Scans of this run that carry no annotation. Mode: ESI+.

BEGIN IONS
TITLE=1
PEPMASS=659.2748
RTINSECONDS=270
311.2808 2
656.3892 5
656.7283 2
657.3706 5
659.2803 100
END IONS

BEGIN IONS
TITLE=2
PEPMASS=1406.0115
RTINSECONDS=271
549.4789 100
550.4817 35
551.4881 14
575.4944 96
576.4963 31
577.5063 16
690.5013 25
712.4854 12
716.5172 25
717.5195 14
END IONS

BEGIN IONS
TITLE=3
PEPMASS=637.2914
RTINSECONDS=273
337.0109 35
393.0738 27
394.0721 6
469.1043 9
525.1691 27
526.1741 10
581.2350 100
582.2382 28
583.2390 7
637.2999 27
END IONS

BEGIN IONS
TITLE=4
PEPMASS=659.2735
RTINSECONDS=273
311.2816 6
656.0494 4
656.7242 3
657.3737 12
659.2792 100
END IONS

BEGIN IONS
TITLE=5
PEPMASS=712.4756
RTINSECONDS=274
280.2495 5
549.4755 6
571.4595 6
575.4935 100
576.4982 16
669.4371 6
670.4392 4
712.4803 7
END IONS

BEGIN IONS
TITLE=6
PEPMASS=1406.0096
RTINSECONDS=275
549.4774 96
550.4807 36
551.4878 13
575.4943 100
576.4973 32
577.5074 15
690.5013 26
691.5057 11
716.5153 25
717.5196 11
END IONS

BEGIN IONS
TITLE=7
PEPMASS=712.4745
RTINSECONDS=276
265.2433 3
280.2449 4
311.2538 3
549.4773 9
550.4879 6
571.4592 7
575.4930 100
576.4966 17
669.4411 6
712.4818 6
END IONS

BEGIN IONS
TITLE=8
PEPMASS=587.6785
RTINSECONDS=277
311.2704 38
421.2458 100
530.3366 46
END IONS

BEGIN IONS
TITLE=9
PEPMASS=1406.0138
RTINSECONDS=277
549.4785 100
550.4833 32
551.4883 12
575.4948 97
576.4980 32
577.5090 16
690.5024 20
691.5039 10
716.5181 27
717.5199 11
END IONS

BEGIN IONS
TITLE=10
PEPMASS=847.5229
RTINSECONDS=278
311.2809 6
847.5295 100
END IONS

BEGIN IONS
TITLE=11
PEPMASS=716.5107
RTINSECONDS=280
280.2507 3
575.4948 100
576.4972 33
577.5059 17
578.5092 3
END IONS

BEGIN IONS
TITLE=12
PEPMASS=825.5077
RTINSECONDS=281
311.2828 16
760.4746 6
825.5151 100
END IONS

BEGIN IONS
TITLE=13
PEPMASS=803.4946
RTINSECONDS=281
311.2812 9
312.2839 2
803.5018 100
END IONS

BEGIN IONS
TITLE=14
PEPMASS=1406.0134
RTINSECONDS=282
549.4774 100
550.4814 39
551.4869 12
575.4939 99
576.4976 40
577.5060 17
690.5023 27
691.5055 10
716.5179 28
717.5201 10
END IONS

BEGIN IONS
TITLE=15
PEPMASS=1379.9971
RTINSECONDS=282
549.4774 100
550.4817 40
551.4883 15
690.5026 29
691.5032 10
692.5095 5
END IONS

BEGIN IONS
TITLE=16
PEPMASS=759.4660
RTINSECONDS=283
184.0590 6
311.2823 11
757.4356 5
759.4742 100
END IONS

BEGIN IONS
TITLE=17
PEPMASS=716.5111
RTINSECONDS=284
280.2504 4
575.4951 100
576.4973 33
577.5057 15
578.5130 3
END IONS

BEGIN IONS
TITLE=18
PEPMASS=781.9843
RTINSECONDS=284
311.2844 9
312.2895 3
549.4749 3
781.9872 100
END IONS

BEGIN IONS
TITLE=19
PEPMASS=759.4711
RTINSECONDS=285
311.2837 11
757.4152 3
759.4731 100
END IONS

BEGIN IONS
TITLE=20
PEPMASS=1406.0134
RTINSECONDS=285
549.4774 100
550.4806 32
551.4906 12
575.4934 91
576.4963 36
577.5060 14
690.4991 25
691.4995 10
716.5151 29
717.5173 13
END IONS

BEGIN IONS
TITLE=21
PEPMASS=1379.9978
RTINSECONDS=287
549.4775 100
550.4797 38
551.4894 12
690.5020 23
691.5025 11
692.5073 4
END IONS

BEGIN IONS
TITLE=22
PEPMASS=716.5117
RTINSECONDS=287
575.4955 100
576.4980 32
577.5060 16
578.5109 3
END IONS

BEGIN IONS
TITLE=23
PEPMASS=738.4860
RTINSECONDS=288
311.2833 29
312.2889 18
575.4944 83
576.4960 25
597.4783 76
598.4816 28
695.4550 60
696.4675 36
736.4708 18
738.4810 100
END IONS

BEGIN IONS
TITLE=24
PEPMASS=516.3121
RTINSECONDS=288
248.1151 11
249.1234 4
266.1250 8
344.1724 6
404.1919 10
405.1953 3
456.2983 19
457.3055 4
516.3171 100
END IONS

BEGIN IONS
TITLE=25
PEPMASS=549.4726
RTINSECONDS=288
265.0526 27
311.2818 32
377.1805 71
437.2049 100
438.2118 32
489.3063 93
490.3140 24
546.3680 64
547.3583 55
END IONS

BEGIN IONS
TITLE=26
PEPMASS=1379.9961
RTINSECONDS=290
549.4774 100
550.4803 35
551.4864 13
552.4921 3
690.4987 25
691.5042 10
692.5090 4
END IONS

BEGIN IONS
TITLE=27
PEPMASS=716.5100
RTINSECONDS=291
280.2513 4
575.4968 100
576.4981 37
577.5067 17
END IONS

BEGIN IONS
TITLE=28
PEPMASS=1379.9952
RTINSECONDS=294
549.4783 100
550.4805 40
551.4899 15
552.4954 3
690.5005 32
691.5060 12
692.5145 5
END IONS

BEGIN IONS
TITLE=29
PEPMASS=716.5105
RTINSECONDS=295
280.2503 3
575.4964 100
576.4980 33
577.5067 14
END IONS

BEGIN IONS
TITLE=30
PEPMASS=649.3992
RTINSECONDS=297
311.2767 6
646.4027 10
647.4063 5
649.4086 100
END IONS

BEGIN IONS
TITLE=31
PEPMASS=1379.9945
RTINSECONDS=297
549.4777 100
550.4827 33
551.4899 15
552.4954 4
690.4995 29
691.5020 12
692.4995 4
END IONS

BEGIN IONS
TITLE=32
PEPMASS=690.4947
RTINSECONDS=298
549.4804 100
550.4836 40
551.4903 12
END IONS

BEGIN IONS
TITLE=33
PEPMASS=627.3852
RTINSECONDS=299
311.2810 12
625.3609 6
627.3898 100
END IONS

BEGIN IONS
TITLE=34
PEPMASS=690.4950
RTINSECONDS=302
280.2511 4
549.4792 100
550.4831 44
551.4902 15
END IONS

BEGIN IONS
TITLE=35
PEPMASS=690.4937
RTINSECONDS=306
280.2488 3
549.4791 100
550.4810 38
551.4882 13
END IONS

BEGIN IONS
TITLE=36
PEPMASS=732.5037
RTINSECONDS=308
237.2112 4
280.2525 8
549.4787 5
573.4804 100
574.4811 47
575.4876 9
589.5117 14
591.5228 6
729.9401 5
730.4437 15
END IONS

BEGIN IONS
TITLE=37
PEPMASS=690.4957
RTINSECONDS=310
280.2509 4
549.4797 100
550.4821 41
551.4910 14
END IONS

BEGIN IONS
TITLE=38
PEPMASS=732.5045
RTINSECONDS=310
311.2720 6
573.4802 100
574.4827 61
575.4880 15
589.5076 12
590.5187 8
729.4351 8
729.9564 15
730.4528 27
730.9554 7
END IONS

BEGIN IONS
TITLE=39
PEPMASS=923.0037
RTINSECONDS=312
565.9589 10
677.9753 35
789.9933 39
920.9243 17
921.2612 36
923.0169 100
END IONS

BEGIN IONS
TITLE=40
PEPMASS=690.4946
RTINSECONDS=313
280.2514 3
549.4791 100
550.4826 40
551.4891 16
END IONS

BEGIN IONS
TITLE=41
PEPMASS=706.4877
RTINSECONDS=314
278.2332 4
313.2596 8
547.4617 100
548.4657 44
549.4688 9
563.4928 40
564.4932 13
703.4557 5
704.4427 4
704.7598 5
END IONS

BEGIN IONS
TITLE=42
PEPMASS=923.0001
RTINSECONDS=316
311.2810 41
565.9474 42
677.9741 70
678.9686 34
789.9900 100
920.9235 67
921.2682 57
END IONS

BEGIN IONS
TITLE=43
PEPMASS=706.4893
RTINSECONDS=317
278.2356 4
309.2275 4
547.4638 100
548.4687 43
549.4628 7
563.4954 18
564.4963 9
END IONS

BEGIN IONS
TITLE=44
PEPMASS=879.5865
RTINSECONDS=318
876.5261 8
876.8890 9
877.2346 6
877.5569 19
877.9069 5
879.5959 100
END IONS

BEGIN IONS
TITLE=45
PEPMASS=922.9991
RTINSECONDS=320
283.2563 9
311.2808 19
677.9739 16
789.9907 30
790.9988 9
920.9164 19
921.2559 22
923.0105 100
END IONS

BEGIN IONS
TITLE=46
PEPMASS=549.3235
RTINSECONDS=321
207.0514 5
225.0635 7
377.1752 4
433.2444 4
437.2036 6
489.3081 22
490.3153 5
491.3197 5
546.3478 4
549.3309 100
END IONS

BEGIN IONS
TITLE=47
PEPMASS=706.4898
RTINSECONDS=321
278.2309 5
313.2577 4
547.4620 100
548.4652 38
549.4738 9
563.4899 36
564.4949 15
565.4904 5
703.4797 9
704.4666 5
END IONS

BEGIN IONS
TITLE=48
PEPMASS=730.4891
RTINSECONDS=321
278.2350 5
279.2202 7
309.2357 4
573.4797 100
574.4810 24
575.4934 4
589.4800 42
590.4846 25
591.5134 5
728.4949 10
END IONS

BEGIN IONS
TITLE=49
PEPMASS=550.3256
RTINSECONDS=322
207.0497 18
225.0638 47
377.1897 17
433.2408 19
437.1998 47
489.3045 82
490.3109 25
491.3209 35
547.3416 18
550.3301 100
END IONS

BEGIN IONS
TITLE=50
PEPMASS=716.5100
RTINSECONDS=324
280.2521 4
575.4963 100
576.4986 36
577.5080 23
578.5127 4
END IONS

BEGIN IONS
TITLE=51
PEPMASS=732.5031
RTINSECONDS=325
549.4746 6
573.4802 100
574.4799 37
575.4842 12
589.4848 12
590.4984 7
591.5171 8
729.9576 7
730.4484 8
730.9579 5
END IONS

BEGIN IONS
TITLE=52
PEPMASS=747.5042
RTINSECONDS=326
575.4950 100
576.4976 47
603.5234 27
604.5233 19
744.4698 21
744.7150 27
744.9609 23
745.4454 75
745.9606 36
END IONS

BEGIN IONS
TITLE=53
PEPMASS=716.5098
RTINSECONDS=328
280.2516 4
575.4972 100
576.4995 35
577.5093 23
578.5128 5
END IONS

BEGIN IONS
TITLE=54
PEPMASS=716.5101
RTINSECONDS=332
280.2502 3
575.4972 100
576.4991 35
577.5087 22
578.5138 4
END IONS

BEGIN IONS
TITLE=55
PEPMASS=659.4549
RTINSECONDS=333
656.3874 22
656.7280 25
656.9099 44
657.3704 100
657.9062 28
END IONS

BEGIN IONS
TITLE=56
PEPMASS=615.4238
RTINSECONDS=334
331.1664 30
612.0272 21
612.3541 15
612.6972 18
613.3401 100
END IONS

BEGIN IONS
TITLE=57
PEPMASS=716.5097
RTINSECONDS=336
280.2508 4
575.4948 100
576.4973 40
577.5081 22
578.5145 5
END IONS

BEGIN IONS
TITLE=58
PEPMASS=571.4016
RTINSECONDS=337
253.0542 2
569.3088 13
571.4100 100
END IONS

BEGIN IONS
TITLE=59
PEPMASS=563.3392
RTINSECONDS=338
197.0658 13
391.2028 7
448.2552 5
451.2197 9
452.2247 4
503.3225 10
560.3807 46
560.7993 4
561.3811 32
563.3451 100
END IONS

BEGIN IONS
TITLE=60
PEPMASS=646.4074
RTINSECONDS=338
223.0815 7
234.1365 8
274.1307 7
280.1389 8
320.1400 9
472.2527 17
474.2736 11
584.3823 14
586.4003 18
644.4075 100
END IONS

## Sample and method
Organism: Pseudomonas fluorescens
MS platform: Bruker micrOTOF II
Setting: wheat rhizosphere
Method: Bruker micrOTOF II LC-MS/MS
Project: Large Pseudomonas UK Collection
MassIVE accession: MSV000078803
